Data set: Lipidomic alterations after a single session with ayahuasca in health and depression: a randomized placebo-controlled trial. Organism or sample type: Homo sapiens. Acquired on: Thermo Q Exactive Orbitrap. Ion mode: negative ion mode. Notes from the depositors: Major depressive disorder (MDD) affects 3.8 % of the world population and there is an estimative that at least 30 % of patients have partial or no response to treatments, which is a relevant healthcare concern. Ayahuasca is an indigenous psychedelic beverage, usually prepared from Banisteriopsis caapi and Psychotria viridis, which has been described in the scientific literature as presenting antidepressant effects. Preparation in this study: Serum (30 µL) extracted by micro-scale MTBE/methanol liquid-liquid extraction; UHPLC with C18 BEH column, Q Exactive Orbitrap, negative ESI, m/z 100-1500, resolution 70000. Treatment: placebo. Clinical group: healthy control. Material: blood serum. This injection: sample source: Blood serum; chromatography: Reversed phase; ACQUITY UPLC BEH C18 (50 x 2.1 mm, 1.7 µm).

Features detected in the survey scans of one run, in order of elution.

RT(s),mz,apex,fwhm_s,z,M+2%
123,247.1703,3.7e5,4,1,-
126,332.8840,1.4e5,20,-,-
126,359.2205,7.7e4,6,-,-
126,169.0170,7.6e4,19,-,-
129,816.5761,1.0e5,77,1,-
129,534.8204,9.7e4,19,-,-
131,172.9501,7.9e4,23,-,-
131,334.9929,8.1e4,31,-,-
132,309.2050,2.0e5,7,-,-
132,130.0873,9.7e4,27,-,-
133,141.0122,2.9e5,7,-,-
133,323.1897,1.4e5,6,-,-
133,146.9709,9.8e4,19,-,-
133,248.0800,9.2e4,93,-,-
133,172.9650,8.1e4,15,-,-
134,172.9501,7.9e4,9,-,-
134,274.9718,3.2e5,81,-,-
135,409.2360,8.5e4,5,-,-
138,330.9018,2.8e5,8,-,-
138,320.9970,2.4e5,9,-,-
138,270.9351,2.1e5,8,-,-
138,238.9940,2.0e5,7,-,-
138,412.9049,1.9e5,9,-,-
138,142.9751,1.8e5,8,-,-
138,162.9399,1.6e5,6,-,-
138,408.8792,1.2e5,9,-,-
138,374.9201,8.4e4,7,-,-
139,330.9560,1.5e5,36,-,-
139,352.9381,1.3e5,8,-,-
140,117.0558,1.1e5,14,-,-
140,589.3385,9.2e4,9,-,-
141,430.8608,1.3e5,10,-,-
143,125.9002,1.0e5,11,-,-
144,307.1223,3.6e5,5,-,-
144,234.9758,1.1e5,58,-,-
145,141.0920,8.6e4,66,-,-
146,140.9726,1.4e5,10,-,-
146,233.9783,1.2e5,33,-,-
146,165.0408,8.9e4,53,-,-
147,431.3014,9.6e4,6,-,-
148,146.9598,1.1e5,14,-,-
148,141.0115,2.8e5,13,-,-
148,543.2843,8.9e4,80,-,-
149,349.2053,1.6e5,7,-,-
150,335.2205,1.7e5,7,-,-
150,314.8734,1.1e5,61,-,-
151,146.9720,1.1e5,19,-,-
151,172.9656,8.2e4,19,-,-
155,146.9720,1.0e5,7,-,-
155,274.8795,8.1e4,92,-,-
156,141.0119,2.8e5,11,-,-
156,291.1967,1.4e5,7,-,-
157,146.9599,1.0e5,17,-,-
157,157.0506,8.7e4,11,-,-
157,433.3172,7.7e4,4,-,-
157,494.8282,1.1e5,53,-,-
157,125.9002,9.1e4,7,-,-
157,300.9122,8.3e4,59,-,-
158,141.0615,1.4e5,59,-,-
158,316.9245,1.2e5,47,-,-
158,175.0976,9.9e4,54,-,-
160,141.0113,2.9e5,37,-,-
160,140.9731,1.4e5,4,-,-
161,434.8613,4.3e5,78,-,-
161,392.9064,3.3e5,141,-,-
161,385.2360,1.2e5,7,-,-
161,172.9501,7.9e4,38,-,-
163,448.8462,8.7e4,52,-,-
163,352.9488,1.1e5,71,-,-
165,125.9000,9.4e4,8,-,-
166,372.8652,1.5e5,55,-,-
166,431.3015,1.3e5,7,-,-
167,508.8127,1.2e5,67,-,-
167,146.9719,1.1e5,6,-,-
167,654.8083,9.8e4,44,-,-
168,140.9717,1.3e5,6,-,-
169,376.8912,1.2e5,78,-,-
169,436.8583,9.1e4,46,-,-
169,125.9001,9.0e4,5,-,-
169,172.9648,7.6e4,17,-,-
171,375.8940,1.8e5,84,-,-
171,141.0629,1.1e5,4,-,-
171,452.8728,8.6e4,33,-,-
171,415.8868,7.8e4,32,-,-
172,131.0350,7.7e4,31,-,-
173,430.8356,1.7e5,50,-,-
174,146.9598,1.1e5,5,-,-
175,470.8279,8.7e4,25,-,-
176,125.9002,7.7e4,6,-,-
177,435.8609,1.5e5,73,-,-
177,468.3084,8.3e4,31,-,-
178,293.8912,3.4e5,88,-,-
178,294.8884,2.5e5,67,-,-
178,443.2399,9.5e4,5,-,-
178,129.0194,8.7e4,70,-,-
179,512.8386,1.3e5,56,-,-
179,125.9001,1.0e5,3,-,-
179,293.9456,9.8e4,66,-,-
179,453.1986,9.6e4,7,-,-
179,417.2679,8.3e4,4,-,-
179,127.8973,7.6e4,42,-,-
179,172.9656,7.6e4,10,-,-
180,311.9016,3.7e5,140,-,-
180,572.8055,1.5e5,53,-,-
180,356.9767,8.6e4,76,-,-
180,312.8989,3.0e5,88,-,-
180,234.9289,1.2e5,92,-,-
183,524.2782,1.3e5,7,1,-
184,315.9273,3.7e5,171,-,-
184,470.8851,9.6e4,37,-,-
185,146.9718,1.1e5,18,-,-
186,393.9041,1.7e5,65,-,-
186,125.9000,1.0e5,12,-,-
186,328.9590,2.7e5,204,-,-
186,140.9721,1.4e5,27,-,-
186,349.2790,1.2e5,21,-,-
187,140.9129,1.1e5,58,-,-
187,242.1762,9.7e4,82,-,-
188,165.0193,7.7e4,48,-,-
188,188.8976,2.0e5,107,-,-
188,265.1480,8.1e4,37,-,-
189,216.9203,8.6e4,5,-,-
191,329.2487,2.8e5,7,1,-
191,406.9361,8.7e4,83,-,-
191,141.0120,2.7e5,41,-,-
191,444.8636,8.5e4,36,-,-
194,355.9779,4.4e5,182,-,-
194,500.2783,2.6e5,5,-,-
195,140.9725,1.2e5,21,-,-
195,146.9721,1.2e5,11,-,-
196,141.0627,1.3e5,10,-,-
196,194.9281,1.1e5,21,-,-
196,396.9822,1.1e5,34,-,-
196,568.9482,9.4e4,28,-,-
197,209.9690,4.6e5,141,-,-
197,412.8951,1.7e5,35,-,-
197,224.9929,1.5e5,41,-,-
197,302.9990,1.3e5,36,-,-
197,237.9504,1.2e5,106,-,-
197,550.8400,9.9e4,34,-,-
198,346.8787,4.3e5,154,-,-
198,314.9806,2.0e5,81,-,-
198,216.9188,1.8e5,18,-,-
198,434.9320,1.5e5,30,-,-
198,467.3124,1.4e5,8,-,-
198,442.9797,1.1e5,27,-,-
199,299.1499,8.7e4,16,-,-
200,141.0116,2.5e5,23,-,-
200,469.8854,2.5e5,113,-,-
200,347.8783,1.0e5,57,-,-
201,203.9908,1.8e5,37,-,-
201,490.8734,1.1e5,36,-,-
201,468.8369,1.0e5,21,-,-
202,194.9557,2.2e5,62,-,-
202,125.9001,1.5e5,20,-,-
202,378.9851,1.4e5,15,-,-
202,183.0047,7.7e4,10,-,-
203,219.9991,1.1e5,10,-,-
203,267.2331,3.4e5,10,-,-
203,174.9924,2.6e5,40,-,-
203,330.9471,1.8e5,57,-,-
203,221.9995,1.5e5,10,-,-
203,111.0200,9.1e4,10,-,-
204,300.0096,4.8e5,245,-,-
204,255.9487,4.3e5,21,-,-
204,394.9814,3.7e5,17,-,-
204,217.0118,3.1e5,48,-,-
204,379.0038,3.0e5,15,1,-
204,314.9157,2.9e5,23,-,-
204,365.0314,2.1e5,37,-,-
204,408.8697,1.8e5,30,-,-
204,157.0355,1.4e5,16,-,-
204,478.9840,7.7e4,18,-,-
204,271.9256,7.7e4,28,-,-
205,256.9460,3.7e5,32,-,-
205,441.0178,3.6e5,19,1,-
205,285.0262,3.1e5,23,-,-
205,204.0265,2.1e5,21,-,-
205,538.9985,2.0e5,39,-,-
205,217.0171,1.9e5,48,-,-
205,256.9194,1.6e5,56,-,-
205,614.9844,1.4e5,21,-,-
205,599.0070,9.4e4,10,-,-
205,188.9719,7.9e4,35,-,-
205,218.9992,4.6e5,46,-,-
205,343.0371,3.2e5,12,-,-
205,330.8928,2.8e5,36,-,-
205,344.9989,2.4e5,16,-,-
205,176.9810,1.8e5,25,-,-
205,216.9859,1.1e5,30,-,-
205,206.9805,9.7e4,21,-,-
205,274.9621,8.7e4,39,-,-
206,217.0140,4.5e5,91,-,-
206,476.9847,3.4e5,12,1,-
206,318.9951,2.8e5,19,1,-
206,360.9767,2.7e5,38,-,-
206,336.9518,2.2e5,15,-,-
206,203.9828,1.7e5,21,-,-
206,412.9503,1.1e5,35,-,-
206,279.0393,1.1e5,13,-,-
